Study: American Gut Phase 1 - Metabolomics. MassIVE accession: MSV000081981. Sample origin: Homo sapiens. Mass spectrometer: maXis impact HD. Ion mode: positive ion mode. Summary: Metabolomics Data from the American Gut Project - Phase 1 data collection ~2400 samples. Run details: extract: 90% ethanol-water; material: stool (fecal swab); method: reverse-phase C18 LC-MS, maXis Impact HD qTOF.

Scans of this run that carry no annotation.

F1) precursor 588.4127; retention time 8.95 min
81.030	822
115.076	338
175.131	573
186.135	999
215.145	617
225.186	367
233.175	573
244.168	367
247.086	411
247.828	543
250.049	338
268.167	382
284.817	632
291.236	529
306.203	441
322.713	397
438.284	397
468.817	426
563.365	338
579.284	397
585.413	514
585.466	866

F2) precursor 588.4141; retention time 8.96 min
81.028	897
115.075	508
139.079	525
147.125	626
186.126	474
206.122	508
253.180	576
256.912	474
267.178	542
273.191	643
303.214	863
310.307	610
331.208	457
350.262	457
389.256	542
400.820	576
523.404	457
552.056	610
559.022	593
565.635	694
583.834	694
586.049	999

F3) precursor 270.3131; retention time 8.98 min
99.116	62
122.104	38
130.074	42
189.094	64
215.103	46
223.054	47
230.140	37
238.172	38
270.317	999

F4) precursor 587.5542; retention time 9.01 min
81.031	87
103.045	104
117.087	80
168.078	97
168.972	87
227.090	80
233.178	163
244.200	83
247.833	83
248.169	114
267.163	97
273.940	139
275.220	97
330.194	90
331.190	101
354.748	156
419.074	87
421.172	94
453.879	111
501.303	90
564.387	83
587.548	999

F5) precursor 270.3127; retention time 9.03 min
144.078	52
168.036	50
270.315	999

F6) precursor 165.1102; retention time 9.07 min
123.091	33
124.087	999
125.073	78
125.088	73
148.089	59

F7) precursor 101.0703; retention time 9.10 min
100.075	72
101.071	999

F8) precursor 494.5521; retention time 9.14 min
85.063	245
98.984	999
162.905	236
238.219	281
266.231	163
268.175	173
282.814	263
284.810	517
289.157	200
346.791	154
385.809	182
433.216	173
435.361	154
453.319	200
463.162	145
465.295	209
480.858	254
490.390	245
491.953	227
492.308	300
492.401	173
492.550	272

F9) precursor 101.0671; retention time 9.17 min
83.873	48
101.071	999

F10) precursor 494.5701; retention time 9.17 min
98.983	201
160.020	21
162.904	21
175.131	34
175.152	26
187.036	29
192.133	21
227.207	27
242.268	20
248.859	20
267.176	30
284.814	33
303.141	30
336.242	19
348.158	21
357.133	25
378.820	19
443.737	23
453.333	49
475.304	24
491.970	26
494.569	999

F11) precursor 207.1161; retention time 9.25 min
83.060	260
84.062	76
107.057	68
124.087	125
147.049	130
148.085	366
149.086	84
150.064	73
165.115	999
166.095	157
167.092	57
178.111	95
188.114	54

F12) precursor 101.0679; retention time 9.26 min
100.076	130
101.069	999
101.105	36

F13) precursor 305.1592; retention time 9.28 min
104.008	37
124.092	76
128.058	46
135.986	34
173.110	34
212.235	113
213.236	35
246.093	39
260.014	34
264.086	35
303.098	46
303.172	34
303.306	28
305.156	999

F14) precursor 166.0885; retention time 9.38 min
80.948	29
83.061	32
84.046	97
122.073	31
123.085	29
124.087	999
125.069	93
125.086	128
137.091	25
148.063	31
148.087	77
150.062	22
151.052	26

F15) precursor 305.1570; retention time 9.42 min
85.948	58
92.057	32
105.005	76
152.002	37
170.094	41
197.091	63
213.238	29
218.931	51
233.106	32
303.134	44
305.158	999

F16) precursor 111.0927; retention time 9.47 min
88.003	81
111.091	999

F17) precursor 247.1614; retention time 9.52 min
79.056	55
82.945	91
83.057	81
90.975	75
107.058	68
124.086	999
125.089	106
145.058	73
148.083	50
150.100	58
165.115	108
166.200	128
188.075	45
189.049	45
189.112	60
201.053	73
206.139	211
210.149	60

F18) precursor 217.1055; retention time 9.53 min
122.056	51
154.118	63
158.100	58
159.060	63
160.097	101
183.089	58
217.105	999

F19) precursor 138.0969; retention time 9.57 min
98.073	946
110.081	657
121.036	683
121.074	605
122.061	999

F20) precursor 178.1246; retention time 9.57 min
91.054	106
119.051	142
136.085	44
161.079	58
162.093	75
178.122	999

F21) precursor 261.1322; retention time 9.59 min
90.977	31
109.076	29
159.081	51
176.118	47
189.092	37
190.100	37
210.891	46
218.131	44
221.861	47
246.056	29
259.294	33
261.131	999

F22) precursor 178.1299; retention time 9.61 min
91.051	268
92.052	288
119.050	999
120.050	216
122.024	330
138.064	206
148.075	175

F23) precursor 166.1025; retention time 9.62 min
80.948	32
82.062	28
84.041	65
85.037	32
107.049	44
121.063	44
123.058	27
123.078	24
123.094	29
124.066	36
124.087	999
125.087	114
146.914	57
148.085	148
149.070	64
150.085	43

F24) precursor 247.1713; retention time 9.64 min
80.946	77
81.069	23
82.939	34
124.019	25
124.065	22
124.087	999
125.090	131
132.002	32
148.088	48
165.112	43
166.113	58
178.100	26
179.082	51
185.894	28
206.143	47

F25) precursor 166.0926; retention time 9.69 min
83.062	41
84.046	89
120.044	35
123.079	44
124.086	999
125.085	143
147.087	26

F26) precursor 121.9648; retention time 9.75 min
95.059	64
121.966	999

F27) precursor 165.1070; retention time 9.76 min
83.061	160
84.045	130
107.060	40
124.086	999
125.070	124
147.083	63
147.943	38
148.088	53
148.151	36
163.088	44

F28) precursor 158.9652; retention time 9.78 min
90.977	999
115.086	50
131.061	72
146.089	67

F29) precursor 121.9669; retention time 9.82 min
94.038	999

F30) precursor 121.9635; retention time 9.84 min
82.065	772
82.963	681
83.059	613
121.964	999

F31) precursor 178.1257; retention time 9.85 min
91.055	52
119.048	67
121.060	20
123.091	31
137.103	22
138.101	29
145.108	36
147.849	23
162.064	32
178.123	999

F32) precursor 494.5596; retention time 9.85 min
90.975	55
152.013	43
158.964	53
164.002	27
168.034	20
176.154	35
184.882	20
186.003	21
216.164	35
233.017	22
243.292	20
248.968	23
254.983	36
273.037	24
281.171	19
282.955	27
326.882	26
425.011	34
435.275	21
454.988	24
475.018	26
494.565	999

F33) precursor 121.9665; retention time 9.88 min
94.868	277
121.964	999

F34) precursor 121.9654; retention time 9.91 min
83.060	557
95.055	426
108.946	262
121.962	999

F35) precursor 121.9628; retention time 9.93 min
106.065	362
121.967	999

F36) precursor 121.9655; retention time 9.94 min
121.079	102
121.966	999
122.072	510
122.097	708

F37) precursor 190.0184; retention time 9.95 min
87.975	369
104.008	999
116.992	60
147.012	164
147.088	66
149.104	79
149.928	66
150.089	54
156.073	60
172.085	183
188.077	76

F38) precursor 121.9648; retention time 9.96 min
81.068	124
94.080	198
95.060	113
107.073	169
121.965	999

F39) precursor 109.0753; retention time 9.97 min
108.039	56
108.054	155
108.080	73
108.908	73
109.075	999

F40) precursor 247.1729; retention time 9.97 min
104.005	32
124.086	999
125.088	27
148.089	118
149.088	43
163.000	62
165.113	49
177.143	29
189.113	45
206.093	24
247.170	143

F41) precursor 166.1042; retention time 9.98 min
84.040	32
89.973	32
119.067	33
124.062	22
124.086	999
125.044	27
125.070	87
126.067	30
137.075	33
148.068	21
148.090	54

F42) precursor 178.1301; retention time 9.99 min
91.056	331
119.049	999
120.063	168
136.084	119
137.088	103
149.077	212
151.130	228
161.044	119

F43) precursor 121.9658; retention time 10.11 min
121.076	209
121.965	999
122.070	738
122.094	619

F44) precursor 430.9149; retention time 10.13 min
90.976	194
158.962	301
188.119	65
189.983	68
205.118	55
213.930	58
214.996	89
218.967	73
226.951	999
228.921	65
228.955	136
228.997	68
295.093	86
363.141	71
385.193	58
428.095	63
428.229	217
428.316	78
429.173	110
429.246	58
429.290	99
429.337	86

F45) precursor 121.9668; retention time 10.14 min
82.062	165
95.059	116
103.952	129
121.967	999

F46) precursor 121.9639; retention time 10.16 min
95.061	219
121.964	999

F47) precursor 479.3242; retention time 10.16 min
101.069	70
124.935	105
142.950	101
148.051	86
204.976	78
221.146	94
226.947	140
232.960	94
243.939	121
253.035	121
258.011	98
261.131	74
278.988	105
296.907	164
303.139	74
351.184	78
398.005	125
414.959	82
476.493	86
477.082	82
477.281	140
479.324	999

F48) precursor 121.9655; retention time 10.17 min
79.056	178
82.064	149
103.958	107
121.966	999

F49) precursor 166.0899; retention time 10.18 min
80.963	64
81.044	66
83.059	249
85.039	41
108.008	25
110.057	25
123.079	33
124.087	999
125.070	33
125.090	58
148.081	59
149.071	36
151.114	25

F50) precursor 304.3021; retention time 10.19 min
80.946	41
87.975	45
90.975	70
91.052	71
92.056	35
101.071	51
104.007	68
118.973	35
155.965	41
160.834	70
167.045	53
168.036	154
169.034	43
190.021	370
212.232	93
220.150	41
258.007	86
267.004	38
302.131	38
302.312	91
302.673	43
304.302	999

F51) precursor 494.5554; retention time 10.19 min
90.977	149
101.068	291
120.984	181
158.965	999
162.996	165
188.096	252
226.943	448
242.283	362
289.973	189
293.202	173
320.869	204
323.063	244
325.019	134
332.679	142
357.052	197
380.246	244
391.212	212
451.340	220
466.673	252
490.838	149
492.566	189

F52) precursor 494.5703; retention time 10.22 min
90.977	46
98.984	21
107.964	34
125.113	21
147.011	26
156.012	32
158.966	40
179.848	45
190.908	20
215.143	37
218.923	23
224.950	25
227.955	34
326.877	33
326.989	42
353.198	22
377.232	31
393.001	29
483.415	38
491.084	24
491.366	21
494.569	999

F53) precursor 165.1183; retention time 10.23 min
80.045	55
83.060	271
96.078	76
124.087	999
148.090	157

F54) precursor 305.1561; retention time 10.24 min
87.975	41
91.053	109
101.070	31
123.120	38
144.988	29
151.012	25
155.965	31
168.033	73
170.031	32
178.012	32
178.059	34
190.020	137
212.231	32
215.006	21
222.980	38
246.094	28
258.009	54
301.124	27
303.144	93
305.156	999

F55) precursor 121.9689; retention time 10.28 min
77.030	90
83.061	96
95.059	146
121.966	999

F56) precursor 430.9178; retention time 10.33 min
89.059	71
90.977	235
99.933	122
158.965	159
163.001	48
167.075	58
184.886	116
188.129	296
204.042	79
216.917	61
226.952	999
252.886	87
295.895	55
320.871	66
327.114	87
361.046	42
374.985	50
387.156	53
428.302	92
429.173	87
429.280	206
429.308	127

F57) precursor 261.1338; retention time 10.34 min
90.979	64
125.031	34
125.045	46
126.028	31
151.098	46
160.085	48
177.118	43
202.129	58
241.275	24
261.132	999

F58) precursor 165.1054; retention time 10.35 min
81.042	89
83.060	310
107.064	174
124.088	999
125.068	208
137.084	89
147.090	128
148.084	247
149.086	72

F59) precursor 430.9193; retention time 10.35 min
90.974	228
111.117	112
148.847	78
152.000	82
158.945	78
158.965	467
159.175	95
196.020	92
204.105	102
226.906	68
226.954	999
227.093	92
227.960	92
230.980	112
255.874	164
294.934	72
297.949	119
304.981	82
410.973	72
428.253	72
428.317	167
429.282	331

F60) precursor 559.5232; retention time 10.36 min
87.045	81
109.000	100
123.048	75
126.066	87
158.961	178
216.919	133
221.118	87
226.118	112
226.949	145
233.039	148
239.974	103
276.948	109
286.992	103
321.161	78
352.893	109
355.034	163
358.975	81
387.992	87
420.890	109
457.273	154
557.040	85
559.521	999

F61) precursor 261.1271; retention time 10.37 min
90.976	161
138.100	53
161.131	29
192.951	37
193.048	53
205.117	39
258.981	31
261.131	999

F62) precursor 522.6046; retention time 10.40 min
87.045	51
90.974	62
91.979	56
133.098	53
170.032	76
191.025	58
194.051	73
219.056	60
224.129	65
226.949	60
254.081	67
262.922	53
306.937	58
311.139	60
321.119	60
322.034	58
403.257	53
415.304	56
479.320	91
480.338	85
482.985	58
522.598	999

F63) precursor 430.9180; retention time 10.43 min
90.975	118
132.986	44
158.966	130
161.018	43
167.926	39
170.028	62
190.021	46
226.951	999
227.948	38
228.021	54
294.928	44
298.981	38
299.135	46
302.995	38
363.168	46
364.975	48
389.207	46
428.311	52
428.425	52
429.228	44
429.282	123
429.325	123
